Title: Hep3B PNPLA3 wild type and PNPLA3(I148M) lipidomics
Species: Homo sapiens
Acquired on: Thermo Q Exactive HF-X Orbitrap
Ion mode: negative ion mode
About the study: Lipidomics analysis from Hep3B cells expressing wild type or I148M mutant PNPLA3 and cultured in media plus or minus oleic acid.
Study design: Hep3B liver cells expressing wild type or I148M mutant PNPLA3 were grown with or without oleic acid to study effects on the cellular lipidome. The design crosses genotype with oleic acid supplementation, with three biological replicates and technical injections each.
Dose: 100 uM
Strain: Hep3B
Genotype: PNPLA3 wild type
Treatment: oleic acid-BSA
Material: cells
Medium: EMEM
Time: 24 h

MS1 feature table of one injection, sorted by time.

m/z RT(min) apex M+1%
352.9881 22.00 5.0e4 -
723.6859 22.00 5.0e4 -
249.0296 22.02 1.2e5 -
572.9245 22.02 8.1e4 -
248.9926 22.02 5.5e4 -
503.9357 22.02 3.9e4 -
640.9117 22.04 4.9e4 -
364.8790 22.05 4.0e4 -
688.9578 22.09 3.9e4 -
299.9797 22.12 3.7e4 -
815.6046 22.17 9.6e4 24
797.6028 22.18 3.6e5 53
793.6295 22.18 1.5e5 -
860.5906 22.18 9.2e4 47
769.5708 22.18 6.7e4 -
844.5958 22.18 4.4e4 -
696.6581 22.18 3.9e4 -
646.8568 22.23 7.4e4 -
803.8233 22.23 4.0e4 -
241.9961 22.24 8.9e4 -
531.4086 22.24 6.0e4 -
280.8984 22.24 4.3e4 -
203.9286 22.24 4.1e4 -
790.8110 22.24 4.1e4 -
390.8810 22.24 4.0e4 -
560.4431 22.24 4.0e4 -
369.9650 22.24 3.9e4 -
538.9598 22.26 1.2e5 -
442.8941 22.26 1.2e5 -
606.9471 22.26 9.5e4 -
469.9130 22.26 6.1e4 -
247.8197 22.26 5.6e4 -
295.9512 22.26 4.1e4 -
734.7483 22.26 3.8e4 -
249.0335 22.27 1.3e5 -
248.8916 22.29 1.1e5 -
359.0708 22.29 4.9e4 -
546.9266 22.29 4.7e4 -
248.9694 22.30 6.9e4 -
227.9815 22.30 5.3e4 -
248.9406 22.33 5.1e4 -
770.9607 22.36 4.3e4 -
512.8786 22.38 4.2e4 -
510.8812 22.39 1.1e5 -
674.9346 22.39 9.5e4 -
578.8689 22.39 8.8e4 -
296.8926 22.39 6.0e4 -
248.9360 22.39 5.2e4 -
624.8683 22.39 3.8e4 -
250.1087 22.42 6.3e4 -
528.9309 22.42 5.0e4 -
248.9841 22.44 4.4e4 -
664.9063 22.45 4.4e4 -
330.0361 22.47 3.8e4 -
778.6376 22.57 5.1e4 -
248.8848 22.69 4.6e4 -
248.8910 22.74 7.9e4 -
249.0322 22.77 7.0e4 -
782.8322 22.77 3.9e4 -
214.4674 22.79 6.2e4 -
249.0301 22.80 7.8e4 -
248.9483 22.80 6.8e4 -
243.1601 22.80 4.7e4 -
277.1445 22.80 4.5e4 -
248.8842 22.82 4.5e4 -
860.8474 22.83 3.9e4 -
473.2827 22.89 5.7e4 -
860.5907 23.10 1.7e5 -
570.5181 23.11 4.3e4 -
499.4183 23.13 4.1e4 -
777.6341 23.16 1.2e5 -
795.6343 23.16 4.2e4 -
1079.8588 23.17 4.4e4 -
778.6377 23.25 5.1e4 -
840.6219 23.25 4.9e4 -
825.6324 23.27 4.4e4 -
398.3721 23.28 5.3e4 -
248.8908 23.30 7.2e4 -
1012.8743 23.31 8.4e4 -
249.0344 23.31 7.6e4 -
774.6444 23.31 3.8e4 -
425.4002 23.33 2.6e5 29
523.5096 23.33 2.1e5 -
397.3687 23.33 1.8e5 -
609.5585 23.33 1.4e5 -
483.4419 23.33 1.2e5 -
204.9701 23.33 8.1e4 -
486.9967 23.33 7.5e4 -
587.4714 23.33 6.8e4 -
728.6033 23.33 6.4e4 -
1007.8971 23.33 6.0e4 -
703.5909 23.33 6.0e4 -
567.5364 23.33 5.8e4 -
410.9513 23.33 4.9e4 -
437.4000 23.33 3.9e4 -
817.8374 23.33 3.9e4 -
248.9797 23.33 3.8e4 -
481.4627 23.34 3.8e5 37
467.4469 23.34 3.2e5 36
453.4314 23.34 3.2e5 32
439.4157 23.34 2.8e5 32
495.4784 23.34 2.6e5 34
537.5253 23.34 2.3e5 -
713.6205 23.34 2.0e5 -
241.9960 23.34 1.4e5 -
581.5278 23.34 1.3e5 42
757.6465 23.34 9.1e4 -
607.6037 23.34 8.8e4 -
498.1531 23.34 7.3e4 -
383.3530 23.34 7.2e4 -
315.2538 23.34 5.7e4 -
497.4582 23.34 3.9e4 -
805.5805 23.34 3.8e4 -
509.4939 23.36 2.8e5 40
565.5565 23.36 1.6e5 42
551.5411 23.36 1.5e5 52
455.4106 23.36 9.5e4 42
803.8229 23.36 5.3e4 -
742.9226 23.36 4.5e4 -
650.6543 23.36 4.1e4 -
810.9098 23.36 4.0e4 -
549.5250 23.36 3.8e4 -
411.3844 23.38 1.3e5 -
792.8609 23.38 7.5e4 -
214.4711 23.38 7.2e4 -
511.4732 23.38 6.9e4 43
541.4641 23.38 6.4e4 -
740.8474 23.38 4.0e4 -
566.9018 23.38 4.0e4 -
311.2229 23.38 3.9e4 -
702.5876 23.39 1.6e5 -
710.6499 23.39 1.5e5 -
744.5990 23.39 1.0e5 -
668.6265 23.39 6.1e4 -
369.3374 23.39 6.0e4 -
299.2591 23.39 3.7e4 -
714.6238 23.41 1.0e5 -
637.5903 23.41 5.0e4 -
727.6005 23.42 1.3e5 -
529.4720 23.42 3.9e4 -
584.5340 23.43 1.2e5 23
723.6268 23.43 4.2e4 -
758.6502 23.45 5.1e4 -
213.9106 23.54 4.8e4 -
711.6543 23.54 4.7e4 -
1029.8728 23.56 9.9e4 -
720.5899 23.57 7.8e4 -
696.6583 23.57 4.8e4 -
462.3227 23.62 7.3e4 -
248.8903 23.62 4.5e4 -
1008.9011 23.62 4.1e4 -
499.4357 23.67 3.3e5 -
1028.8696 23.67 2.2e5 -
1079.8581 23.67 4.5e4 -
830.5931 23.67 3.9e4 -
1018.8407 23.67 3.8e4 -
497.4396 23.68 4.5e4 -
735.5820 23.71 3.1e5 -
738.5829 23.71 6.5e4 -
621.4753 23.73 4.5e4 -
265.1479 23.73 4.3e4 -
514.4546 23.74 4.5e4 -
737.5803 23.76 1.3e5 -
763.6045 23.76 1.3e5 -
214.4683 23.76 6.9e4 -
716.6164 23.76 5.1e4 -
612.5651 23.79 9.7e4 -
685.5888 23.79 7.1e4 42
816.6074 23.82 5.0e4 -
640.5956 23.83 7.0e4 -
629.4432 23.85 5.3e4 -
721.5861 23.87 5.0e4 -
825.6325 23.88 4.3e4 -
769.5704 23.90 1.4e5 -
761.6044 23.94 5.3e4 -
732.6257 23.96 7.6e4 -
513.4334 23.97 5.2e4 -
681.6156 23.99 7.1e4 40
677.5437 23.99 6.2e4 -
701.5843 24.00 3.5e5 -
709.6466 24.00 2.8e5 -
639.5943 24.00 1.3e5 -
513.4519 24.00 1.1e5 -
541.4847 24.00 1.1e5 -
248.9450 24.00 7.8e4 -
610.5617 24.00 6.4e4 -
743.6330 24.00 4.5e4 -
484.4453 24.00 3.8e4 -
555.4990 24.02 3.5e5 49
1027.8663 24.02 3.2e5 -
743.5956 24.02 1.9e5 -
500.4388 24.02 1.2e5 19
485.4198 24.02 1.1e5 42
329.2333 24.02 4.5e4 -
538.5288 24.03 8.1e4 -
214.4672 24.03 6.7e4 -
249.0321 24.03 6.0e4 -
248.9485 24.03 4.4e4 -
599.5078 24.03 4.3e4 -
1011.8710 24.08 1.0e5 -
597.5467 24.09 5.8e4 -
736.5854 24.12 1.6e5 -
667.6253 24.14 9.1e4 -
840.6218 24.15 6.0e4 -
1097.8597 24.18 3.9e4 -
774.6448 24.18 3.8e4 -
1018.8408 24.18 3.8e4 -
719.5869 24.21 1.3e5 -
717.6110 24.23 4.0e4 -
825.6329 24.23 3.7e4 -
799.6099 24.27 1.2e5 -
585.5342 24.30 3.8e4 -
611.5626 24.33 1.8e5 -
214.4705 24.33 7.3e4 -
248.8900 24.33 4.8e4 -
583.5310 24.35 2.5e5 -
773.6420 24.35 7.2e4 -
695.6553 24.35 7.1e4 -
471.4042 24.35 6.3e4 -
622.6229 24.35 3.8e4 -
457.3884 24.36 7.8e4 -
569.4949 24.36 4.9e4 -
471.3871 24.36 4.2e4 -
542.4865 24.41 4.0e4 -
859.5878 24.42 3.4e5 -
525.4708 24.44 4.9e4 -
764.6077 24.45 4.3e4 -
726.6452 24.47 3.1e5 -
770.5743 24.47 8.0e4 -
557.5030 24.47 4.8e4 -
1141.8442 24.47 3.9e4 -
762.6010 24.48 2.5e5 -
469.9132 24.48 4.0e4 -
571.4762 24.50 5.2e4 -
649.5118 24.50 4.9e4 -
751.7174 24.53 4.7e4 -
248.8900 24.53 4.5e4 -
244.9005 24.55 1.4e5 -
727.6484 24.55 8.8e4 -
1097.8599 24.57 4.1e4 -
1080.8622 24.57 3.9e4 -
793.6294 24.59 3.1e5 50
815.6045 24.59 1.8e5 -
715.6133 24.59 1.0e5 -
748.6190 24.59 8.7e4 -
214.4682 24.59 6.9e4 -
781.6079 24.59 6.1e4 -
774.6441 24.59 4.0e4 -
777.6342 24.61 1.2e5 55
685.5060 24.61 6.4e4 -
569.4951 24.62 4.1e4 -
860.5906 24.68 2.3e5 -
795.5880 24.68 5.6e4 -
1017.8370 24.68 5.5e4 -
1095.8534 24.69 1.2e5 79
528.4702 24.74 1.9e5 -
861.5925 24.75 8.2e4 -
1044.8569 24.75 4.3e4 -
841.6276 24.79 4.2e4 -
248.8862 24.80 4.6e4 -
249.0304 24.81 4.7e4 -
249.0343 24.83 4.0e4 -
741.5692 24.84 4.3e4 -
713.5376 24.87 5.2e4 -
795.6348 24.89 4.8e4 -
1079.8583 24.90 4.2e4 -
569.5150 24.92 7.9e4 42
845.5973 24.92 5.9e4 -
839.6187 24.95 9.3e4 -
811.5820 24.96 9.7e4 55
657.4749 24.96 7.5e4 -
742.6324 24.96 6.3e4 -
245.9835 24.98 4.1e4 -
215.0045 24.98 3.8e4 -
687.4852 24.98 3.7e4 -
229.9370 24.99 5.5e4 -
843.5929 25.01 2.5e5 58
815.5626 25.01 4.6e4 -
236.9300 25.02 3.8e5 -
204.9399 25.02 2.6e5 -
233.9303 25.02 2.4e5 -
234.9292 25.02 2.3e5 -
219.8783 25.02 2.2e5 -
230.9313 25.02 1.9e5 -
238.9319 25.02 1.8e5 -
232.9301 25.02 1.8e5 8
202.9392 25.02 1.6e5 -
218.8776 25.02 1.3e5 -
206.9420 25.02 1.1e5 -
235.9307 25.02 6.8e4 -
656.8855 25.04 3.1e5 11
536.8842 25.04 2.5e5 -
604.8719 25.04 2.1e5 -
724.8732 25.04 2.0e5 14
367.9065 25.04 1.7e5 11
672.8596 25.04 1.4e5 -
740.8472 25.04 1.2e5 -
792.8603 25.04 1.2e5 -
435.8939 25.04 1.1e5 -
634.8913 25.04 9.8e4 -
808.8346 25.04 8.1e4 -
718.8544 25.04 7.8e4 -
203.9405 25.04 7.7e4 -
214.4713 25.04 5.5e4 -
928.8340 25.04 5.4e4 -
876.8226 25.04 5.0e4 -
786.8430 25.04 4.8e4 -
254.9167 25.04 4.3e4 -
229.0899 25.04 4.3e4 -
556.8800 25.04 3.7e4 -
400.9092 25.05 3.5e5 -
468.8966 25.05 3.0e5 -
446.9055 25.05 2.9e5 -
299.9191 25.05 2.6e5 15
430.9281 25.05 2.5e5 16
514.8926 25.05 2.4e5 11
498.9159 25.05 1.9e5 20
582.8801 25.05 1.8e5 21
566.9034 25.05 1.3e5 25
650.8674 25.05 1.2e5 -
288.1399 25.05 1.0e5 17
394.8918 25.05 1.0e5 -
336.9416 25.05 9.4e4 -
530.8670 25.05 8.0e4 -
598.8545 25.05 7.2e4 -
462.8799 25.05 6.6e4 -
688.8333 25.05 6.2e4 -
552.8580 25.05 6.1e4 -
666.8421 25.05 6.0e4 -
371.9010 25.05 5.9e4 -
416.8830 25.05 5.9e4 -
396.8910 25.05 5.8e4 -
404.9296 25.05 5.8e4 -
620.8452 25.05 5.8e4 -
390.8700 25.05 5.5e4 -
608.8922 25.05 5.3e4 -
560.8858 25.05 5.3e4 -
439.8883 25.05 5.2e4 -
702.8781 25.05 5.2e4 -
348.8959 25.05 5.2e4 -
624.8673 25.05 4.8e4 -
472.9168 25.05 4.3e4 -
260.0357 25.05 3.9e4 -
540.9041 25.05 3.7e4 -
272.9591 25.07 1.3e5 24
362.8756 25.07 9.4e4 35
424.9115 25.07 9.1e4 20
260.9162 25.07 7.9e4 -
328.9036 25.07 7.1e4 -
326.9048 25.07 6.5e4 -
303.9134 25.07 6.3e4 -
492.8988 25.07 5.9e4 -
268.9544 25.07 5.8e4 -
274.0879 25.07 5.0e4 -
408.9337 25.07 5.0e4 -
340.9462 25.07 4.7e4 -
508.8760 25.07 4.6e4 -
258.9174 25.07 4.6e4 -
476.9213 25.07 3.8e4 -
202.9285 25.08 3.2e5 -
288.9366 25.08 3.0e5 13
249.9779 25.08 2.4e5 -
356.9240 25.08 9.8e4 23
216.9806 25.08 5.6e4 -
246.9596 25.08 4.3e4 -
203.9283 25.08 4.3e4 -
673.4816 25.10 5.3e4 -
352.8536 25.10 4.3e4 -
222.8779 25.15 3.0e5 -
220.8771 25.15 1.9e5 -
216.8793 25.15 1.7e5 -
224.8799 25.15 1.3e5 -
221.8785 25.15 1.3e5 -
440.8887 25.15 5.8e4 -
804.5764 25.15 5.8e4 59
372.9015 25.16 1.2e5 -
570.8469 25.16 4.8e4 -
203.0597 25.18 2.1e5 8
217.1122 25.18 6.6e4 -
502.8596 25.18 5.8e4 -
256.8740 25.18 4.6e4 -
434.8718 25.20 7.3e4 10
212.8948 25.20 5.3e4 -
235.0848 25.20 4.1e4 -
232.7637 25.22 1.9e5 -
234.7612 25.22 1.5e5 -
230.7661 25.22 1.1e5 -
214.8790 25.22 1.1e5 -
322.8868 25.22 6.6e4 -
230.9556 25.22 4.8e4 -
236.7588 25.22 4.8e4 -
539.7872 25.22 3.8e4 -
256.9551 25.23 5.9e4 -
242.9944 25.25 6.6e4 -
202.9285 25.26 9.9e4 -
242.4979 25.26 3.7e4 -
352.8538 25.35 3.3e5 -
348.8593 25.35 2.1e5 -
225.8971 25.35 7.4e4 -
229.9157 25.35 5.5e4 -
